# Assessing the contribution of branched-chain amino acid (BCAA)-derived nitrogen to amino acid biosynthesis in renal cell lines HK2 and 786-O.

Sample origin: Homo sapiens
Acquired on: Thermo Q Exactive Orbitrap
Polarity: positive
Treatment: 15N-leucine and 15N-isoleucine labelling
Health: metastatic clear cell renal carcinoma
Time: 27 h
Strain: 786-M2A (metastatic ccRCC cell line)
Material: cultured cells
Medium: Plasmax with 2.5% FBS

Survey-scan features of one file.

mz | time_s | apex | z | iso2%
425.043 | 711 | 8.5e4 | - | -
234.917 | 712 | 3.5e5 | - | -
155.046 | 712 | 8.7e4 | - | -
268.892 | 713 | 2.3e5 | - | -
104.095 | 713 | 2.1e5 | - | -
104.135 | 713 | 1.3e5 | - | -
170.096 | 713 | 1.3e5 | - | -
203.955 | 713 | 1.2e5 | - | -
430.070 | 713 | 1.0e5 | - | -
138.066 | 713 | 1.0e5 | - | -
104.112 | 713 | 9.9e4 | - | -
233.149 | 713 | 9.0e4 | - | -
374.856 | 714 | 1.1e5 | - | -
335.072 | 716 | 4.2e5 | - | -
105.104 | 716 | 2.3e5 | - | -
147.168 | 716 | 1.8e5 | - | -
413.264 | 716 | 1.5e5 | - | -
247.226 | 716 | 9.7e4 | - | -
159.149 | 716 | 9.2e4 | - | -
172.152 | 716 | 8.6e4 | - | -
141.113 | 717 | 9.0e5 | - | -
232.140 | 717 | 6.3e5 | - | -
162.112 | 717 | 4.2e5 | - | -
139.050 | 717 | 1.9e5 | - | -
306.938 | 717 | 1.2e5 | - | -
309.202 | 718 | 5.7e5 | - | -
200.974 | 718 | 2.9e5 | - | -
160.180 | 718 | 1.6e5 | - | -
240.966 | 718 | 1.6e5 | - | -
350.986 | 718 | 1.5e5 | - | -
182.084 | 718 | 1.0e5 | - | -
178.992 | 719 | 3.5e5 | - | -
129.138 | 719 | 2.3e5 | - | -
335.156 | 719 | 1.8e5 | - | -
203.223 | 719 | 1.6e5 | - | -
302.146 | 719 | 1.2e5 | - | -
310.234 | 721 | 3.4e5 | - | -
122.081 | 721 | 3.0e5 | - | -
104.118 | 721 | 2.4e5 | - | -
212.126 | 722 | 1.5e5 | - | -
279.685 | 723 | 5.1e5 | 2 | -
290.145 | 723 | 2.7e5 | - | -
132.114 | 723 | 2.4e5 | - | -
304.160 | 723 | 2.2e5 | - | -
155.117 | 723 | 1.0e5 | - | -
263.123 | 724 | 4.6e5 | - | -
142.026 | 724 | 4.4e5 | - | -
176.102 | 724 | 1.9e5 | - | -
342.201 | 724 | 1.6e5 | - | -
159.065 | 724 | 1.0e5 | - | -
130.049 | 726 | 9.3e5 | - | -
309.087 | 726 | 8.7e5 | - | -
149.057 | 726 | 6.5e5 | - | -
147.076 | 726 | 5.7e5 | - | -
223.074 | 726 | 2.5e5 | - | -
171.076 | 726 | 1.3e5 | - | -
500.815 | 726 | 1.3e5 | - | -
380.856 | 727 | 2.2e5 | - | -
176.091 | 727 | 8.6e4 | - | -
293.097 | 729 | 1.3e5 | - | -
215.163 | 730 | 1.1e5 | - | -
556.835 | 730 | 9.0e4 | - | -
138.055 | 731 | 1.7e5 | - | -
436.877 | 731 | 1.2e5 | - | -
204.086 | 732 | 4.4e5 | - | -
140.010 | 732 | 3.8e5 | - | -
115.094 | 732 | 1.7e5 | - | -
144.065 | 732 | 1.4e5 | - | -
307.082 | 732 | 9.9e4 | - | -
338.075 | 734 | 1.0e6 | 1 | -
276.195 | 734 | 9.2e5 | - | -
98.984 | 734 | 8.6e5 | - | -
183.077 | 734 | 5.7e5 | - | -
191.065 | 734 | 2.7e5 | - | -
151.032 | 734 | 1.9e5 | - | -
131.047 | 734 | 1.7e5 | - | -
237.195 | 734 | 1.4e5 | - | -
433.885 | 734 | 1.2e5 | - | -
139.097 | 734 | 1.2e5 | - | -
580.781 | 734 | 1.1e5 | - | -
430.038 | 734 | 9.3e4 | - | -
129.102 | 734 | 8.6e4 | - | -
419.314 | 734 | 8.6e4 | - | -
277.179 | 734 | 8.4e4 | - | -
416.859 | 735 | 2.8e5 | - | -
358.875 | 735 | 2.8e5 | - | -
150.127 | 735 | 8.6e4 | - | -
101.071 | 736 | 1.1e6 | - | -
460.823 | 736 | 5.0e5 | - | -
391.283 | 736 | 4.6e5 | - | -
122.071 | 736 | 3.4e5 | - | -
240.924 | 736 | 3.2e5 | - | -
144.047 | 736 | 1.8e5 | - | -
430.860 | 736 | 1.7e5 | - | -
163.097 | 736 | 8.4e4 | - | -
447.066 | 737 | 7.0e5 | - | -
183.974 | 737 | 2.3e5 | - | -
137.058 | 737 | 2.2e5 | - | -
324.058 | 737 | 1.8e5 | - | -
338.900 | 737 | 1.6e5 | - | -
